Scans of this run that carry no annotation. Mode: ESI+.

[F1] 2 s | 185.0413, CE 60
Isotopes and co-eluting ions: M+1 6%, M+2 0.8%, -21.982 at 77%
185.0424:302 171.0268:44 170.9744:37 161.9702:91 147.9578:41 143.0026:76 142.9789:60 139.9884:37 133.9782:31 128.9869:43 119.9625:73 118.9547:35 117.9799:892 116.9721:999 114.9710:39 102.9567:85 101.9519:43 99.9695:39 98.9616:58 93.9563:72 82.9334:112 75.9454:157 58.9428:287 57.9350:343

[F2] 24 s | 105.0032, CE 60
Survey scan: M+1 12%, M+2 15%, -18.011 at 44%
105.0034:912 86.9928:999 68.9822:463

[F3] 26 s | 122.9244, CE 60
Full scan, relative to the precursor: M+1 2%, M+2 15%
122.9247:69 105.0034:999 94.9297:115 86.9928:751 68.9822:292

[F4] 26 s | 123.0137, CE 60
116.0992:346 105.0036:933 94.9297:999 91.1237:326 90.9131:372 86.9928:953 68.9822:441

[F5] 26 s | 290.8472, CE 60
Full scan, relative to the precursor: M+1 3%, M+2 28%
122.9246:999

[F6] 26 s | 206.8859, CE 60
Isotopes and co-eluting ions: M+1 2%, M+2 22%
122.9246:999

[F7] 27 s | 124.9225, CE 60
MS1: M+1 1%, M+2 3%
124.9238:474 119.9176:488 111.0237:771 107.0011:999 88.9899:680

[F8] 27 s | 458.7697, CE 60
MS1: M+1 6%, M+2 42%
206.8862:152 122.9246:999

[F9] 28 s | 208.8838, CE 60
132.9589:879 104.9698:459 85.0285:699 72.9376:531 69.0337:999

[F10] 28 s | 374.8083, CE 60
250.0964:887 249.3110:862 228.1091:923 84.0145:702 74.0237:999 69.9097:732 53.9291:586

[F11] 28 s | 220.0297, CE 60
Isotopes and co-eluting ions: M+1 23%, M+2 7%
202.0712:823 181.7917:532 128.0347:999 96.0446:700 68.0496:970

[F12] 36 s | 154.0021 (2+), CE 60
208.9962:72 190.9869:50 165.0074:37 162.9916:42 148.9763:45 146.9967:37 144.9811:42 140.0048:38 136.0761:274 126.0073:102 119.0016:56 117.0023:123 114.0075:504 105.0022:501 104.0125:65 100.9912:71 100.0099:168 95.9968:156 91.0047:683 86.9914:38 83.9969:40 81.9994:395 74.9755:51 72.9942:53 71.0128:162 59.0731:165 58.0653:273 56.9650:999

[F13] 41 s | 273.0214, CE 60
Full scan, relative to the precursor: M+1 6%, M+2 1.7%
273.0224:999 157.0110:118 122.9419:106 72.0023:48 69.0340:54 62.0574:50

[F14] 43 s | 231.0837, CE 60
231.0843:999 227.7758:44 188.9248:63 95.0493:80 91.0552:46 79.0540:56 70.0653:96 69.0334:42

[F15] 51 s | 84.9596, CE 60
84.9598:114 57.0337:999 56.9650:169 55.0181:472

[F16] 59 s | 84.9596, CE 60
84.9598:155 57.0337:999 56.9650:250 55.0181:488

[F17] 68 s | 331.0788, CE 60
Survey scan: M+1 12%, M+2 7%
331.0778:999 327.4023:433 84.0808:677 57.0701:390

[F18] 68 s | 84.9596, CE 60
84.9598:135 67.0543:31 57.0337:999 56.9650:251 55.0181:524

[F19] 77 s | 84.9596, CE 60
84.9598:201 57.0337:999 56.9650:310 55.0181:522

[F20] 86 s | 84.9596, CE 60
84.9598:177 57.0337:999 56.9650:401 55.0181:513

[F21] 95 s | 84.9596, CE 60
84.9598:248 57.0337:999 56.9650:479 55.0181:497

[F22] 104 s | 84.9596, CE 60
84.9598:356 57.0337:999 56.9650:563 55.0181:502

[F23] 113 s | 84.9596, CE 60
84.9598:287 57.0337:999 56.9650:520 55.0181:481

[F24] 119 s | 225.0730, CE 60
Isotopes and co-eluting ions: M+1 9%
225.0740:999 219.1948:194 172.8505:135 162.9136:144 142.0183:123 118.0968:117 116.9932:123 116.9658:149 98.9837:141 97.9238:112 95.9556:105 95.0857:196 91.0542:238 81.0699:295 79.0539:128 69.0699:157 67.0543:261 55.0545:179

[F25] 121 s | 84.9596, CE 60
84.9598:254 57.0337:999 56.9650:474 55.0181:521

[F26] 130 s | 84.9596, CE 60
84.9597:298 57.0337:999 56.9650:533 55.0181:487

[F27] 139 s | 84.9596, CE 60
84.9598:317 57.0337:999 56.9650:554 55.0181:590

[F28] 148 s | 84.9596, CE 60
84.9598:318 57.0337:999 56.9650:569 55.0181:511

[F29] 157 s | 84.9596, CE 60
84.9598:356 67.0542:40 57.0337:999 56.9650:669 55.0181:515

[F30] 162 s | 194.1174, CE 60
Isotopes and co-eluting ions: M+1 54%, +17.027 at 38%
194.1177:855 176.1069:135 148.1121:299 147.9666:39 138.0917:40 135.0441:999 120.0810:33 117.9799:120 116.9720:119 107.0492:859 105.0449:50 95.0492:69 91.0540:43 89.9603:34 79.0545:109 58.9426:49 58.0653:265 53.9390:72

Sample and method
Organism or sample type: Cormus domestica
Acquired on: Thermo Q Exactive Orbitrap
Run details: material: fruit; time: T3 (ripening stage 3); method: positive mode, data-dependent top5 MS2; extract: ethanol:water 4:1; chromatography: Reversed phase; ACQUITY UPLC BEH C18 (100 x 2.1mm,1.7um)
Data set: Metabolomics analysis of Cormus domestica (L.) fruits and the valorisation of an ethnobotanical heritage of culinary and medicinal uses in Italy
